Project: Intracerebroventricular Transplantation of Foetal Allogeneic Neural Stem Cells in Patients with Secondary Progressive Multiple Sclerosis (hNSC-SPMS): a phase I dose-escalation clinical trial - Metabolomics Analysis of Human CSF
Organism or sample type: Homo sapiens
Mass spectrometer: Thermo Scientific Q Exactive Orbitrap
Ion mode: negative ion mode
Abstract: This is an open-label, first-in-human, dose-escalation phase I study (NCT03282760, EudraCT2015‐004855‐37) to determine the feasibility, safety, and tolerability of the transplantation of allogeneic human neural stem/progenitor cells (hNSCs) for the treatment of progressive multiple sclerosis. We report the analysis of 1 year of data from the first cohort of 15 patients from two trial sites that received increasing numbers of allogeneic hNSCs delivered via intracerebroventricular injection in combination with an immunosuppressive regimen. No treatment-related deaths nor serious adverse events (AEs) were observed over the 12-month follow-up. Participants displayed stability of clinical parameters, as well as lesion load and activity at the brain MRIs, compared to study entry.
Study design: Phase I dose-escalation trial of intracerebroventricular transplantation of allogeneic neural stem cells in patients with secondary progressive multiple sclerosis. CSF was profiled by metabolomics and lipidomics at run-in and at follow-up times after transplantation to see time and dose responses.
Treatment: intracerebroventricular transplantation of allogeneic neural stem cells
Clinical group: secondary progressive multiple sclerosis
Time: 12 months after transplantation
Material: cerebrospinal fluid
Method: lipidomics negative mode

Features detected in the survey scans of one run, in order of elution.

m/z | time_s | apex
211.1337 | 48 | 9.7e3
142.0400 | 48 | 8.9e3
150.0744 | 48 | 8.7e3
299.1513 | 48 | 8.3e3
183.0666 | 48 | 8.1e3
463.0122 | 48 | 7.9e3
225.1857 | 48 | 7.4e3
341.2083 | 48 | 7.1e3
198.9412 | 48 | 8.2e3
366.0339 | 48 | 7.1e3
165.0854 | 49 | 1.1e4
426.0224 | 49 | 1.0e4
238.8917 | 49 | 9.0e3
186.0776 | 49 | 8.6e3
303.1829 | 49 | 8.5e3
290.1624 | 49 | 7.4e3
253.1557 | 49 | 1.9e4
331.0002 | 49 | 7.4e3
238.9896 | 49 | 7.0e3
184.1084 | 50 | 1.4e4
498.0934 | 50 | 8.4e3
151.0604 | 50 | 6.9e3
133.0759 | 50 | 9.7e3
187.0618 | 50 | 9.3e3
199.0977 | 50 | 8.5e3
250.8671 | 50 | 8.1e3
253.8662 | 50 | 7.9e3
242.1509 | 50 | 7.8e3
160.8918 | 50 | 7.4e4
201.9038 | 50 | 1.8e4
301.0602 | 50 | 9.9e3
344.0390 | 50 | 7.8e3
445.2962 | 50 | 7.7e3
230.1299 | 51 | 1.1e4
184.1166 | 51 | 9.0e3
251.1152 | 51 | 8.6e3
133.0508 | 51 | 8.3e3
168.9985 | 51 | 8.0e3
213.0778 | 51 | 8.0e3
246.1357 | 51 | 7.8e3
130.0861 | 51 | 7.6e3
176.9803 | 51 | 7.4e3
158.0352 | 51 | 7.3e3
143.0452 | 51 | 7.6e4
176.0921 | 51 | 1.3e4
173.0924 | 51 | 1.2e4
242.1045 | 51 | 9.3e3
214.1084 | 51 | 8.8e3
237.1437 | 51 | 8.3e3
156.0769 | 51 | 7.9e3
210.0880 | 51 | 7.6e3
232.1553 | 51 | 7.4e3
177.0770 | 52 | 3.7e4
272.1408 | 52 | 8.1e3
226.0288 | 52 | 7.9e3
277.1309 | 52 | 7.0e3
291.1467 | 52 | 1.1e4
304.1671 | 52 | 8.6e3
208.0976 | 52 | 7.3e3
160.0871 | 53 | 1.3e4
281.1874 | 53 | 1.0e4
447.0826 | 53 | 8.2e3
247.1453 | 53 | 7.4e3
194.8827 | 53 | 7.8e3
166.9743 | 53 | 7.4e3
240.8706 | 54 | 2.7e4
239.2016 | 54 | 6.8e3
206.9057 | 54 | 1.2e4
239.8714 | 54 | 1.2e4
213.0777 | 54 | 7.4e3
218.1044 | 55 | 9.3e3
324.1931 | 55 | 8.9e3
237.0439 | 55 | 8.8e3
270.2522 | 55 | 8.1e3
231.1137 | 55 | 7.9e3
177.0855 | 55 | 6.8e3
203.1184 | 55 | 7.8e3
265.1672 | 55 | 1.1e4
254.8651 | 55 | 1.0e4
293.1762 | 55 | 1.0e4
129.0909 | 55 | 7.9e3
223.1280 | 55 | 6.1e3
200.9032 | 56 | 1.2e4
184.0095 | 56 | 1.2e4
253.8662 | 56 | 9.5e3
307.1778 | 56 | 8.1e3
137.0345 | 56 | 1.1e4
182.1009 | 56 | 8.1e3
163.0504 | 56 | 7.9e3
172.0872 | 56 | 7.6e3
148.0870 | 56 | 6.7e3
165.0854 | 57 | 1.0e4
498.0934 | 57 | 7.9e3
186.0774 | 57 | 7.6e3
146.0237 | 57 | 6.3e3
153.1023 | 57 | 9.2e4
198.9049 | 57 | 1.7e4
179.0706 | 57 | 1.1e4
226.1560 | 57 | 1.0e4
189.0664 | 57 | 8.6e3
203.0821 | 57 | 8.5e3
272.1513 | 57 | 8.0e3
285.1358 | 57 | 7.6e3
246.1356 | 57 | 7.2e3
671.0996 | 58 | 1.1e4
271.2281 | 58 | 9.1e3
215.1399 | 58 | 8.6e3
239.1288 | 58 | 7.6e3
222.1134 | 58 | 6.4e3
237.8710 | 58 | 1.7e4
232.1553 | 58 | 9.0e3
183.0664 | 58 | 7.2e3
236.8704 | 58 | 1.2e4
134.0600 | 58 | 9.1e3
237.1437 | 58 | 8.7e3
175.1332 | 59 | 7.9e3
161.0823 | 59 | 7.6e3
166.9742 | 59 | 7.1e3
524.1355 | 59 | 9.1e3
216.0887 | 59 | 6.4e3
187.0975 | 60 | 1.1e4
299.1514 | 60 | 8.0e3
176.9803 | 60 | 7.2e3
209.1041 | 60 | 8.5e3
226.1083 | 60 | 8.4e3
183.1384 | 60 | 7.2e3
223.1335 | 60 | 1.6e4
255.0546 | 60 | 1.3e4
149.0598 | 60 | 8.1e3
307.1779 | 60 | 7.2e3
229.1556 | 60 | 7.1e3
195.1385 | 61 | 9.9e3
244.1092 | 61 | 8.9e3
341.2083 | 61 | 8.8e3
175.1332 | 61 | 8.1e3
187.0618 | 61 | 6.0e3
244.9975 | 62 | 7.6e3
226.9867 | 62 | 3.4e4
282.1826 | 62 | 1.1e4
194.9812 | 62 | 8.2e3
320.0341 | 62 | 7.3e3
275.1144 | 63 | 3.2e4
164.0901 | 63 | 8.2e3
239.2015 | 63 | 7.3e3
203.1184 | 63 | 6.7e3
399.0401 | 63 | 1.1e4
445.2964 | 64 | 1.4e4
308.1984 | 64 | 8.3e3
219.0071 | 64 | 1.2e4
237.9926 | 64 | 1.1e4
316.0576 | 64 | 8.8e3
129.0545 | 64 | 7.9e3
253.8662 | 64 | 7.5e3
225.1604 | 65 | 2.0e4
308.1619 | 65 | 1.7e4
159.0555 | 65 | 1.6e4
200.1287 | 65 | 1.2e4
345.0346 | 65 | 1.2e4
169.0861 | 65 | 9.2e3
159.0139 | 66 | 2.7e4
160.0970 | 66 | 1.2e4
183.1021 | 66 | 1.1e4
238.6775 | 66 | 4.8e4
194.9051 | 66 | 4.6e4
139.0866 | 66 | 3.8e4
242.2206 | 66 | 2.1e4
134.8934 | 66 | 9.4e3
321.0624 | 67 | 8.7e4
267.1355 | 67 | 1.6e4
256.8659 | 67 | 1.4e4
281.1510 | 67 | 1.3e4
208.0973 | 67 | 1.0e4
145.0858 | 67 | 7.6e3
223.6763 | 67 | 3.8e4
400.9448 | 67 | 3.1e4
224.6710 | 67 | 2.6e4
394.9462 | 67 | 2.2e4
136.0504 | 67 | 1.9e4
131.0603 | 67 | 1.8e4
310.1775 | 67 | 1.7e4
126.0548 | 67 | 1.7e4
237.0436 | 67 | 1.6e4
355.9988 | 67 | 1.3e4
202.9391 | 67 | 1.2e4
398.9442 | 67 | 1.9e4
238.8919 | 67 | 1.8e4
185.1286 | 67 | 1.5e4
281.2489 | 67 | 1.5e4
422.8514 | 67 | 1.3e4
131.0351 | 67 | 1.1e4
129.0445 | 67 | 1.0e4
134.0460 | 67 | 9.9e3
222.9339 | 68 | 6.1e4
169.0974 | 68 | 5.6e4
238.9555 | 68 | 2.3e4
269.0132 | 68 | 2.1e4
384.9500 | 68 | 1.5e4
372.0662 | 68 | 1.4e4
142.0498 | 68 | 1.4e4
158.0351 | 68 | 1.4e4
